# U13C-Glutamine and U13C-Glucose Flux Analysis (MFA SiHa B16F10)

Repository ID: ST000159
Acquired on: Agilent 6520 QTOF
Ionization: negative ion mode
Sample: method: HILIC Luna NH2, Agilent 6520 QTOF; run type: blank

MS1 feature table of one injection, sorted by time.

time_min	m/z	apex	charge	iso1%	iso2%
22.97	648.812	8.4e2	-	-	-
22.99	340.896	1.1e3	-	-	-
22.99	435.283	7.6e2	-	-	-
22.99	423.276	7.6e2	-	-	-
23.01	254.906	1.6e3	-	-	-
23.01	233.042	1.1e3	-	-	-
23.02	320.885	9.3e2	-	-	-
23.04	624.820	1.1e3	-	-	-
23.04	318.154	7.6e2	-	-	-
23.04	503.838	7.5e2	-	-	-
23.06	582.813	9.0e2	-	-	-
23.06	690.765	8.6e2	-	-	-
23.07	233.048	1.3e3	-	-	-
23.07	708.777	1.1e3	-	-	-
23.07	265.005	9.0e2	-	-	-
23.07	545.844	7.4e2	-	-	-
23.09	449.290	1.6e3	-	-	-
23.11	475.300	9.6e2	-	-	-
23.11	120.039	8.8e2	-	-	-
23.11	631.792	8.3e2	-	-	-
23.11	620.821	8.0e2	-	-	-
23.12	285.047	1.3e3	-	-	-
23.12	285.098	9.2e2	-	-	-
23.14	498.848	7.8e2	-	-	-
23.16	356.993	1.3e3	-	-	-
23.16	882.744	7.6e2	-	-	-
23.17	195.031	1.1e3	-	-	-
23.17	698.768	9.8e2	-	-	-
23.17	866.736	9.0e2	-	-	-
23.17	803.771	8.1e2	-	-	-
23.19	270.888	1.1e3	-	-	-
23.19	837.746	9.6e2	-	-	-
23.19	176.974	9.5e2	-	-	-
23.19	157.126	9.1e2	-	-	-
23.19	890.734	7.5e2	-	-	-
23.21	195.035	1.3e3	-	-	-
23.21	210.920	1.2e3	-	-	-
23.22	276.882	1.1e3	-	-	-
23.22	484.879	9.5e2	-	-	-
23.22	307.076	8.1e2	-	-	-
23.24	741.761	8.8e2	-	-	-
23.24	475.305	8.5e2	-	-	-
23.24	503.840	8.2e2	-	-	-
23.26	544.846	1.6e3	-	-	-
23.26	561.820	1.2e3	-	-	-
23.26	270.883	1.1e3	-	-	-
23.26	718.759	7.4e2	-	-	-
23.27	416.268	1.0e3	-	-	-
23.27	603.814	1.0e3	-	-	-
23.27	193.056	8.7e2	-	-	-
23.27	318.148	7.4e2	-	-	-
23.29	275.105	1.4e3	-	-	-
23.29	330.997	8.5e2	-	-	-
23.31	254.909	1.6e3	-	-	-
23.31	416.269	1.1e3	-	-	-
23.31	659.789	9.5e2	-	-	-
23.31	265.004	8.0e2	-	-	-
23.31	422.864	7.5e2	-	-	-
23.32	516.829	1.2e3	-	-	-
23.32	664.783	9.6e2	-	-	-
23.34	743.759	9.2e2	-	-	-
23.36	233.042	1.1e3	-	-	-
23.36	680.794	7.6e2	-	-	-
23.37	340.895	1.0e3	-	-	-
23.37	255.233	8.3e2	-	-	-
23.39	623.822	1.7e3	-	-	-
23.39	543.848	1.2e3	-	-	-
23.39	698.764	1.0e3	-	-	-
23.39	376.862	9.3e2	-	-	-
23.41	314.891	1.1e3	-	-	-
23.41	438.886	9.8e2	-	-	-
23.41	406.247	7.6e2	-	-	-
23.42	839.744	1.1e3	-	-	-
23.42	475.035	8.4e2	-	-	-
23.42	423.274	8.0e2	-	-	-
23.42	459.313	7.7e2	-	-	-
23.42	522.844	7.5e2	-	-	-
23.44	581.819	1.3e3	-	-	-
23.44	725.795	8.8e2	-	-	-
23.44	417.868	8.6e2	-	-	-
23.44	673.784	7.4e2	-	-	-
23.46	254.956	1.3e3	-	-	-
23.46	208.071	1.2e3	-	-	-
23.46	664.782	1.0e3	-	-	-
23.46	674.791	1.0e3	1	51	-
23.46	1020.696	7.4e2	-	-	-
23.47	735.769	1.4e3	-	-	-
23.47	176.977	1.0e3	-	-	-
23.49	742.758	1.3e3	-	-	-
23.49	314.880	1.1e3	-	-	-
23.49	562.821	1.0e3	-	-	-
23.49	659.793	8.9e2	-	-	-
23.49	611.791	7.9e2	-	-	-
23.51	361.188	1.0e3	-	-	-
23.51	538.808	9.5e2	-	-	-
23.51	438.882	8.7e2	-	-	-
23.54	475.297	8.2e2	-	-	-
23.56	803.771	8.4e2	-	-	-
23.56	265.006	8.2e2	-	-	-
23.56	690.763	7.4e2	1	68	-
23.57	376.857	1.1e3	-	-	-
23.57	812.738	7.6e2	-	-	-
23.59	736.768	1.1e3	1	62	-
23.59	332.885	1.1e3	-	-	-
23.59	417.875	9.2e2	-	-	-
23.59	820.736	7.9e2	-	-	-
23.59	318.147	7.6e2	-	-	-
23.61	177.040	1.2e3	-	-	-
23.61	362.897	1.0e3	-	-	-
23.61	444.955	8.5e2	-	-	-
23.62	786.760	1.5e3	-	-	-
23.62	428.838	1.3e3	-	-	-
23.62	233.047	1.2e3	-	-	-
23.62	454.829	7.7e2	-	-	-
23.64	319.889	1.7e3	-	-	-
23.64	198.954	1.2e3	-	-	-
23.64	307.080	7.5e2	-	-	-
23.64	483.880	7.5e2	-	-	-
23.66	356.996	1.3e3	-	-	-
23.66	624.819	1.2e3	-	-	-
23.66	210.920	1.2e3	-	-	-
23.66	270.884	1.2e3	-	-	-
23.66	312.988	1.1e3	-	-	-
23.66	417.871	9.7e2	-	-	-
23.66	664.775	9.1e2	-	-	-
23.66	432.264	9.0e2	-	-	-
23.66	286.909	8.9e2	-	-	-
23.67	340.897	1.1e3	-	-	-
23.67	555.816	8.0e2	-	-	-
23.69	597.822	1.5e3	-	-	-
23.69	521.846	1.5e3	1	50	-
23.69	716.760	1.5e3	-	-	-
23.69	604.812	1.5e3	-	-	-
23.69	726.790	1.3e3	-	-	-
23.69	295.888	9.8e2	-	-	-
23.69	785.763	8.5e2	-	-	-
23.71	275.881	1.6e3	-	-	-
23.71	614.781	1.2e3	-	-	-
23.71	120.037	7.7e2	-	-	-
23.72	491.804	9.7e2	-	-	-
23.72	840.742	8.7e2	-	-	-
23.72	484.875	7.9e2	-	-	-
23.72	690.766	7.6e2	-	-	-
23.72	805.767	7.5e2	-	-	-
23.76	157.124	1.0e3	-	-	-
23.76	475.034	9.1e2	-	-	-
23.76	475.300	8.3e2	-	-	-
23.77	314.882	1.3e3	-	-	-
23.77	150.936	1.2e3	-	-	-
23.77	175.959	7.4e2	-	-	-
23.79	684.788	1.6e3	1	47	-
23.81	702.797	1.2e3	-	-	-
23.82	674.792	1.0e3	-	-	-
23.82	120.039	7.7e2	-	-	-
23.86	400.862	1.4e3	-	-	-
23.86	716.765	1.2e3	-	-	-
23.86	312.985	1.1e3	-	-	-
23.86	582.812	1.0e3	-	-	-
23.86	332.889	9.5e2	-	-	-
23.87	263.102	8.8e2	-	-	-
23.89	235.110	8.8e2	-	-	-
23.89	503.836	8.2e2	-	-	-
23.89	146.027	8.0e2	-	-	-
23.89	334.144	7.9e2	-	-	-
23.89	443.870	7.8e2	-	-	-
23.91	698.766	9.9e2	-	-	-
23.91	265.003	8.6e2	-	-	-
23.91	215.913	7.4e2	-	-	-
23.92	275.107	1.3e3	-	-	-
23.92	233.042	1.2e3	-	-	-
23.92	778.774	1.2e3	-	-	-
23.92	882.749	7.9e2	-	-	-
23.94	691.975	1.0e3	-	-	-
23.96	561.812	1.5e3	-	-	-
23.96	438.881	9.0e2	-	-	-
23.96	332.882	7.6e2	-	-	-
23.97	840.742	8.6e2	-	-	-
23.97	318.150	8.4e2	-	-	-
23.97	216.915	8.4e2	-	-	-
23.99	381.905	1.3e3	-	-	-
23.99	210.923	1.2e3	-	-	-
23.99	514.946	1.1e3	-	-	-
23.99	576.821	1.1e3	-	-	-
23.99	717.764	9.1e2	-	-	-
24.01	521.847	1.5e3	-	-	-
24.01	317.892	1.5e3	-	-	-
24.01	614.785	1.1e3	-	-	-
24.01	362.900	7.6e2	-	-	-
24.01	498.849	7.6e2	-	-	-
24.02	516.800	1.5e3	-	-	-
24.02	787.758	1.1e3	-	-	-
24.02	997.012	8.8e2	-	-	-
24.02	605.814	8.0e2	-	-	-
24.04	192.070	1.1e3	-	-	-
24.04	254.955	9.9e2	-	-	-
24.04	196.994	9.4e2	-	-	-
24.04	438.889	8.4e2	-	-	-
24.04	392.852	8.1e2	-	-	-
24.06	422.861	1.2e3	-	-	-
24.06	210.919	1.2e3	-	-	-
24.06	376.858	9.3e2	-	-	-
24.06	212.934	7.4e2	-	-	-
24.09	699.797	1.8e3	-	-	-
24.09	514.946	1.2e3	-	-	-
24.09	208.934	1.1e3	-	-	-
24.09	444.959	8.6e2	-	-	-
24.09	484.877	8.2e2	-	-	-
24.11	561.818	1.1e3	-	-	-
24.11	863.742	1.1e3	-	-	-
24.11	382.904	8.0e2	-	-	-
24.11	725.794	7.8e2	-	-	-
24.12	332.884	1.0e3	-	-	-
24.12	491.801	9.6e2	-	-	-
24.12	438.880	9.3e2	-	-	-
24.12	538.802	8.3e2	-	-	-
24.14	276.928	1.3e3	-	-	-
24.14	374.854	9.7e2	-	-	-
24.14	603.816	8.7e2	-	-	-
24.14	839.753	8.2e2	-	-	-
24.16	699.791	1.6e3	-	-	-
24.16	598.822	1.3e3	-	-	-
24.16	562.835	1.0e3	-	-	-
24.16	743.751	9.7e2	-	-	-
24.16	293.043	7.6e2	-	-	-
24.17	516.829	1.4e3	-	-	-
24.17	270.884	1.1e3	-	-	-
24.17	648.811	7.8e2	-	-	-
24.17	545.846	7.7e2	-	-	-
24.19	690.764	8.4e2	1	57	-
24.21	358.880	1.8e3	-	-	-
24.21	176.930	1.7e3	-	-	-
24.21	538.806	1.0e3	-	-	-
24.21	794.738	8.5e2	1	53	-
24.21	255.231	8.2e2	-	-	-
24.22	312.986	1.5e3	-	-	-
24.22	195.032	1.2e3	-	-	-
24.22	208.071	1.2e3	-	-	-
24.22	641.789	1.2e3	-	-	-
24.22	157.123	1.1e3	-	-	-
24.22	654.761	7.5e2	-	-	-
24.24	701.798	1.6e3	-	-	-
24.24	314.881	1.5e3	-	-	-
24.24	276.881	1.5e3	-	-	-
24.24	233.045	1.4e3	-	-	-
24.24	254.952	1.1e3	-	-	-
24.24	434.971	1.1e3	-	-	-
24.24	433.297	1.0e3	-	-	-
24.26	597.820	1.6e3	-	-	-
24.26	134.972	1.4e3	-	-	-
24.26	400.860	1.3e3	-	-	-
24.26	168.964	1.2e3	-	-	-
24.26	498.846	7.8e2	-	-	-
24.27	196.990	8.4e2	-	-	-
24.27	438.889	8.0e2	-	-	-
24.29	478.839	1.7e3	-	-	-
24.29	312.983	1.2e3	-	-	-
24.29	254.955	9.1e2	-	-	-
24.31	394.862	9.0e2	-	-	-
24.31	265.003	8.2e2	-	-	-
24.32	177.040	1.2e3	-	-	-
24.32	285.097	9.4e2	-	-	-
24.34	865.739	1.1e3	1	70	-
24.34	318.150	7.6e2	-	-	-
24.36	175.959	9.3e2	-	-	-
24.36	196.994	8.9e2	-	-	-
24.36	743.760	7.5e2	-	-	-
24.37	273.884	1.7e3	-	-	-
24.37	778.775	1.1e3	-	-	-
24.39	317.894	1.2e3	-	-	-
24.39	295.891	1.1e3	-	-	-
24.39	381.905	1.0e3	-	-	-
24.39	422.867	7.7e2	-	-	-
24.39	296.886	7.4e2	-	-	-
24.41	492.807	1.0e3	-	-	-
24.41	538.942	8.4e2	-	-	-
24.42	459.830	1.3e3	-	-	-
24.42	254.959	9.9e2	-	-	-
24.42	235.921	7.9e2	-	-	-
24.44	449.289	1.1e3	-	-	-
24.44	702.802	1.0e3	-	-	-
24.44	120.037	8.4e2	-	-	-
24.46	864.739	1.4e3	-	-	-
24.46	715.764	9.7e2	-	-	-
24.46	432.263	8.3e2	-	-	-
24.47	744.765	7.6e2	-	-	-
24.49	319.889	1.3e3	-	-	-
24.49	177.039	1.1e3	-	-	-
24.49	438.881	1.0e3	-	-	-
24.49	582.818	9.1e2	-	-	-
24.51	195.031	1.2e3	-	-	-
24.51	492.802	1.2e3	-	-	-
24.51	484.876	8.3e2	-	-	-
24.52	551.816	1.4e3	-	-	-
24.54	320.887	1.3e3	-	-	-
24.54	561.816	1.2e3	-	-	-
24.54	417.868	8.8e2	-	-	-
24.54	152.932	8.2e2	-	-	-
24.54	522.838	8.0e2	-	-	-
24.56	762.765	1.6e3	-	-	-
24.56	593.779	1.4e3	-	-	-
24.56	521.844	1.3e3	-	-	-
24.56	176.972	9.0e2	-	-	-
24.56	582.811	8.8e2	-	-	-
24.57	804.768	1.4e3	-	-	-
24.57	196.996	1.0e3	-	-	-
24.59	624.819	1.0e3	-	-	-
24.59	362.901	8.9e2	-	-	-
24.59	543.843	7.8e2	-	-	-
24.59	498.854	7.7e2	-	-	-
24.61	317.892	1.5e3	-	-	-
24.61	254.955	1.1e3	-	-	-
24.61	562.834	8.9e2	-	-	-
24.61	374.851	8.9e2	-	-	-
24.62	550.769	1.3e3	-	-	-
24.62	725.785	7.5e2	-	-	-
24.64	233.043	1.2e3	-	-	-
24.64	196.992	8.5e2	-	-	-
24.64	611.789	7.5e2	-	-	-
24.66	176.923	1.7e3	-	-	-
24.66	561.811	1.0e3	-	-	-
24.66	217.100	7.4e2	-	-	-
24.67	314.879	1.2e3	-	-	-
24.67	702.797	1.0e3	-	-	-
24.69	193.054	9.4e2	-	-	-
24.69	168.965	9.1e2	-	-	-
24.69	285.096	9.1e2	-	-	-
24.69	265.004	8.5e2	-	-	-
24.69	882.747	8.4e2	-	-	-
24.71	376.857	8.3e2	-	-	-
24.71	777.772	7.5e2	-	-	-
24.71	680.790	7.5e2	-	-	-
24.72	264.007	1.4e3	-	-	-
24.72	254.958	1.0e3	-	-	-
24.76	177.042	1.6e3	-	-	-
24.76	340.899	1.4e3	-	-	-
24.76	623.823	1.4e3	-	-	-
24.77	400.863	1.6e3	-	-	-
24.77	254.954	1.1e3	-	-	-
24.77	198.954	1.1e3	-	-	-
24.77	614.791	1.1e3	-	-	-
24.77	449.287	9.9e2	-	-	-
24.77	120.040	8.4e2	-	-	-
24.79	698.761	1.1e3	-	-	-
24.79	562.817	9.8e2	-	-	-
24.79	285.092	9.6e2	-	-	-
24.79	392.855	8.5e2	-	-	-
24.79	890.728	7.6e2	-	-	-
24.81	295.889	1.2e3	-	-	-
24.81	270.884	1.1e3	-	-	-
24.81	235.924	8.5e2	-	-	-
24.84	330.998	9.9e2	-	-	-
24.84	437.969	7.9e2	-	-	-
24.84	157.123	7.7e2	-	-	-
24.86	177.038	1.3e3	-	-	-
24.86	444.957	7.6e2	-	-	-
24.89	275.110	1.0e3	-	-	-
24.89	381.909	8.4e2	-	-	-
24.89	193.057	7.5e2	-	-	-
24.91	285.098	8.6e2	-	-	-
24.91	265.007	8.2e2	-	-	-
24.92	331.000	8.4e2	-	-	-
24.92	654.768	8.0e2	-	-	-
24.92	452.826	7.7e2	-	-	-
24.94	475.036	1.0e3	-	-	-
24.94	210.920	9.8e2	-	-	-
24.94	778.779	8.8e2	1	71	-
24.94	438.886	7.9e2	-	-	-
24.94	373.866	7.6e2	-	-	-
24.96	759.774	1.7e3	-	-	-
24.96	286.911	1.0e3	-	-	-
24.96	362.901	9.1e2	-	-	-
24.96	582.813	8.9e2	-	-	-
24.96	293.046	7.4e2	-	-	-
24.97	379.910	1.8e3	-	-	-
24.97	417.874	9.0e2	-	-	-
24.97	176.972	9.0e2	-	-	-
24.99	312.987	1.4e3	-	-	-
24.99	521.851	1.3e3	-	-	-
24.99	208.934	1.0e3	-	-	-
25.01	277.123	8.8e2	-	-	-
25.02	319.888	1.3e3	-	-	-
25.02	433.294	1.2e3	-	-	-
25.04	562.823	9.8e2	-	-	-
25.06	233.045	1.4e3	-	-	-
25.06	330.907	7.7e2	-	-	-
25.07	332.885	1.1e3	-	-	-
25.07	381.906	9.6e2	-	-	-
25.07	673.771	8.1e2	-	-	-
25.07	307.080	7.4e2	-	-	-
25.09	516.815	1.5e3	-	-	-
25.09	146.029	1.1e3	-	-	-
25.11	210.919	1.1e3	-	-	-
25.11	664.779	8.7e2	-	-	-
25.11	794.738	7.8e2	-	-	-
25.12	431.835	1.8e3	-	-	-
25.12	340.895	1.3e3	-	-	-
25.12	837.746	9.9e2	-	-	-
25.12	362.897	8.9e2	-	-	-
25.14	275.106	1.2e3	-	-	-
25.14	168.964	1.2e3	-	-	-
